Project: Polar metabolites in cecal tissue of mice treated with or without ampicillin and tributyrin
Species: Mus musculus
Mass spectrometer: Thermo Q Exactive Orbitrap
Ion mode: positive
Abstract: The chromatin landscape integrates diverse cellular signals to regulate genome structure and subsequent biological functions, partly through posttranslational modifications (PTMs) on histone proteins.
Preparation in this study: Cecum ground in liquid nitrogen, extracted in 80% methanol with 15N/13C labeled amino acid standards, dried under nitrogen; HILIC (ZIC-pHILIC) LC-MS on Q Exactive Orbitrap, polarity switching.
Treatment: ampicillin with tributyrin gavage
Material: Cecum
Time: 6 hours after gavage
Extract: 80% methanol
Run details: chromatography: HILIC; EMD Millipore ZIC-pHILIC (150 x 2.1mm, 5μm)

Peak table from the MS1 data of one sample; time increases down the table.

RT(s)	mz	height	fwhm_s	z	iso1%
248	272.131	6.2e5	24	-	-
248	276.196	2.5e5	107	-	-
248	276.138	2.1e5	20	1	10
248	210.087	7.0e4	86	-	-
248	662.571	6.1e4	20	-	-
250	299.149	6.0e4	41	-	-
250	845.552	6.3e4	39	-	-
252	273.135	8.6e4	24	-	-
252	72.976	5.9e4	13	-	-
252	623.503	3.0e5	41	1	54
252	652.537	1.3e5	50	-	-
252	613.555	6.2e4	39	-	-
254	859.532	5.0e5	39	1	49
254	675.543	2.8e5	53	-	-
254	689.558	2.1e5	53	-	-
255	89.071	1.2e5	55	-	-
256	629.548	6.0e5	42	-	-
256	626.522	4.6e5	37	-	-
256	651.534	2.5e5	52	-	-
256	862.550	1.5e5	42	-	-
256	874.543	1.4e5	37	-	-
256	653.549	1.2e5	52	-	-
256	579.525	1.1e5	39	-	-
256	820.619	5.7e4	18	-	-
257	227.175	7.7e4	55	-	-
257	863.563	3.8e5	42	-	-
257	598.491	1.4e5	37	-	-
257	676.547	1.1e5	53	-	-
257	613.518	8.1e4	41	-	-
257	577.373	5.8e4	33	-	-
259	144.982	5.5e5	31	1	4
259	184.060	3.9e5	13	1	8
259	190.053	2.2e5	15	1	8
259	861.546	2.9e5	37	-	-
259	630.553	2.7e5	39	1	24
259	690.562	8.3e4	50	-	-
259	850.543	8.3e4	33	-	-
259	654.553	5.9e4	44	-	-
261	857.516	1.2e5	41	1	70
261	691.509	5.1e4	37	-	-
